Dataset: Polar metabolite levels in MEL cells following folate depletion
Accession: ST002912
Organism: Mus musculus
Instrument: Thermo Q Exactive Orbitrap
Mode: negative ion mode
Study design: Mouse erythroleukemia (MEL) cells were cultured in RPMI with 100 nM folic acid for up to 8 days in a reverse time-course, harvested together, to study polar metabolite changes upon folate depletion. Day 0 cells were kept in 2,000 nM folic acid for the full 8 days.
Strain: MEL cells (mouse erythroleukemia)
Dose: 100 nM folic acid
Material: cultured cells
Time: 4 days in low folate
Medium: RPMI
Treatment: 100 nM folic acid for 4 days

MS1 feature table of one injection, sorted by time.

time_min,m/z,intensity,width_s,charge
7.59,166.958,5.5e4,60,-
7.59,157.051,5.2e4,30,-
7.59,140.979,5.1e4,32,-
7.59,189.077,5.0e4,16,-
7.59,173.027,4.1e4,23,-
7.59,191.092,3.9e4,25,-
7.59,335.044,3.1e4,11,-
7.63,215.013,6.4e4,11,-
7.63,211.098,4.3e4,16,-
7.63,407.064,4.0e4,21,-
7.63,155.072,3.8e4,30,-
7.63,199.062,3.4e4,14,-
7.63,201.077,3.3e4,21,-
7.63,203.093,2.8e4,9,-
7.63,131.026,2.6e4,25,-
7.67,202.049,4.0e5,16,1
7.67,420.146,3.7e5,30,1
7.67,212.076,3.0e5,21,-
7.67,186.087,2.7e5,14,-
7.67,189.091,2.7e5,16,-
7.67,160.950,1.1e5,78,-
7.67,161.046,9.9e4,83,-
7.67,372.095,5.9e4,11,-
7.67,302.137,5.3e4,16,-
7.67,367.053,5.1e4,74,-
7.67,163.041,4.9e4,14,-
7.67,376.066,4.9e4,9,-
7.67,354.084,4.5e4,11,-
7.67,174.041,4.1e4,21,-
7.67,205.160,3.9e4,23,-
7.67,137.105,3.3e4,25,-
7.67,160.062,3.3e4,14,-
7.67,279.100,3.3e4,11,-
7.71,204.088,4.2e5,16,-
7.71,261.062,2.4e5,21,-
7.71,135.945,1.9e5,83,-
7.71,266.071,1.3e5,14,-
7.71,191.011,1.2e5,9,-
7.71,336.328,1.2e5,71,-
7.71,105.936,9.7e4,67,-
7.71,100.041,7.7e4,71,-
7.71,218.023,6.3e4,11,-
7.71,235.122,5.5e4,44,-
7.71,94.978,5.5e4,11,-
7.71,112.936,5.2e4,21,-
7.71,242.043,5.1e4,18,-
7.71,135.045,4.9e4,18,-
7.71,188.021,4.4e4,21,-
7.71,400.075,4.3e4,42,-
7.71,382.122,4.2e4,9,-
7.71,389.986,3.8e4,16,-
7.71,325.167,3.1e4,16,-
7.71,93.035,2.9e4,11,-
7.71,186.078,2.6e4,12,-
7.75,135.971,3.6e5,60,-
7.75,125.900,8.9e4,9,-
7.75,412.111,6.8e4,41,-
7.75,116.935,6.2e4,64,-
7.75,152.535,5.1e4,30,-
7.75,322.051,4.9e4,44,-
7.75,118.023,4.5e4,48,-
7.75,131.072,4.4e4,64,-
7.75,219.015,3.5e4,18,-
7.75,128.972,3.3e4,18,-
7.75,485.205,3.0e4,16,-
7.75,239.203,2.5e4,12,-
7.78,116.960,3.2e5,57,-
7.78,170.997,1.1e5,46,-
7.78,129.025,1.0e5,23,-
7.78,297.047,9.6e4,18,-
7.78,305.033,9.5e4,16,-
7.78,174.017,6.4e4,55,-
7.78,362.104,5.4e4,12,-
7.78,250.987,5.0e4,55,-
7.78,207.013,4.8e4,32,-
7.78,312.009,3.7e4,28,-
7.78,211.035,3.6e4,30,-
7.78,137.025,3.4e4,9,-
7.78,217.072,2.8e4,16,-
7.82,149.046,3.2e5,16,-
7.82,390.983,1.2e5,74,-
7.82,191.011,1.0e5,16,-
7.82,259.131,7.8e4,14,-
7.82,138.942,6.2e4,69,-
7.82,341.074,6.2e4,16,-
7.82,127.898,4.9e4,35,-
7.82,106.023,4.2e4,14,-
7.82,250.948,4.1e4,16,-
7.82,166.997,4.0e4,37,-
7.82,113.036,3.9e4,30,-
7.82,192.040,3.7e4,16,-
7.82,219.034,3.5e4,18,-
7.82,279.037,3.2e4,9,-
7.82,190.949,3.2e4,14,-
7.82,144.067,2.6e4,9,-
7.86,402.062,9.2e4,71,-
7.86,137.941,7.6e4,69,-
7.86,72.970,7.0e4,71,-
7.86,221.083,4.0e4,14,-
7.86,323.063,3.9e4,21,-
7.86,249.150,3.6e4,25,-
7.86,127.015,3.4e4,9,-
7.86,369.009,3.3e4,9,-
7.86,184.062,2.9e4,18,-
7.90,172.958,5.3e5,74,-
7.90,95.980,4.3e5,65,-
7.90,152.981,2.5e5,74,-
7.90,300.040,9.8e4,60,-
7.90,145.051,4.9e4,53,-
7.90,138.988,3.6e4,14,-
7.90,162.013,3.4e4,14,-
7.90,190.933,2.7e4,21,-
7.90,89.793,2.5e4,9,-
7.94,401.059,5.0e5,76,-
7.94,321.047,3.2e5,71,-
7.94,425.059,1.6e5,14,-
7.94,313.005,1.5e5,60,-
7.94,344.037,1.4e5,16,-
7.94,248.701,1.3e5,18,-
7.94,830.102,1.1e5,14,-
7.94,245.044,9.3e4,14,-
7.94,381.544,8.3e4,18,-
7.94,129.015,6.9e4,16,-
7.94,215.013,6.8e4,25,-
7.94,393.536,6.3e4,16,-
7.94,127.040,6.2e4,25,-
7.94,91.022,6.0e4,69,-
7.94,107.934,4.7e4,62,-
7.94,499.570,4.4e4,12,-
7.94,213.187,4.1e4,21,-
7.94,242.177,3.5e4,12,-
7.94,204.914,3.4e4,9,-
7.94,457.177,3.3e4,12,-
7.94,191.108,3.2e4,12,-
7.94,199.098,3.2e4,9,-
7.94,325.042,3.2e4,28,-
7.94,296.027,3.0e4,12,-
7.94,89.794,2.6e4,12,-
7.94,125.025,2.6e4,9,-
7.98,165.020,4.9e5,78,1
7.98,414.542,1.6e5,16,2
7.98,259.005,1.3e5,9,-
7.98,129.025,1.0e5,7,-
7.98,125.900,9.1e4,9,-
7.98,159.067,4.9e4,39,-
7.98,167.058,4.8e4,60,-
7.98,222.045,4.6e4,16,-
7.98,267.234,4.5e4,16,-
7.98,147.036,4.3e4,42,-
7.98,423.041,4.3e4,23,-
7.98,168.955,4.3e4,39,-
7.98,503.197,4.0e4,27,-
7.98,389.054,3.9e4,23,-
7.98,129.068,3.4e4,28,-
7.98,155.072,3.2e4,14,-
7.98,227.079,3.1e4,12,-
7.98,174.955,3.1e4,9,-
7.98,102.028,3.0e4,14,-
7.98,279.234,2.8e4,9,-
8.01,399.101,1.0e5,25,-
8.01,144.007,8.7e4,44,-
8.01,80.965,8.4e4,65,-
8.01,134.047,8.4e4,23,-
8.01,378.135,7.4e4,12,-
8.01,364.120,7.2e4,14,-
8.01,116.929,6.8e4,67,-
8.01,188.940,6.1e4,44,-
8.01,405.060,4.6e4,18,-
8.01,156.067,3.3e4,12,-
8.01,282.253,3.2e4,21,-
8.01,146.025,3.1e4,12,-
8.01,199.062,2.5e4,12,-
8.05,264.055,2.0e5,16,-
8.05,383.116,1.9e5,16,1
8.05,262.094,1.5e5,16,-
8.05,130.051,1.5e5,21,-
8.05,207.035,7.2e4,51,-
8.05,113.025,5.3e4,65,-
8.05,134.865,5.3e4,21,-
8.05,253.094,5.0e4,9,-
8.05,158.083,3.9e4,35,-
8.05,194.906,3.7e4,32,-
8.05,185.155,3.5e4,16,-
8.05,403.063,3.4e4,19,-
8.05,118.958,3.2e4,14,-
8.05,379.070,2.8e4,16,-
8.05,381.091,2.8e4,12,-
8.05,216.016,2.7e4,12,-
8.05,239.130,2.6e4,14,-
8.09,87.020,4.9e4,21,-
8.09,163.062,4.2e4,18,-
8.09,179.057,3.8e4,37,-
8.09,174.041,3.2e4,12,-
8.09,219.015,3.1e4,12,-
8.09,192.040,2.8e4,12,-
8.13,111.020,2.8e5,9,-
8.13,250.094,1.2e5,16,-
8.13,162.041,9.1e4,71,-
8.13,191.011,8.9e4,9,-
8.13,258.922,5.8e4,46,-
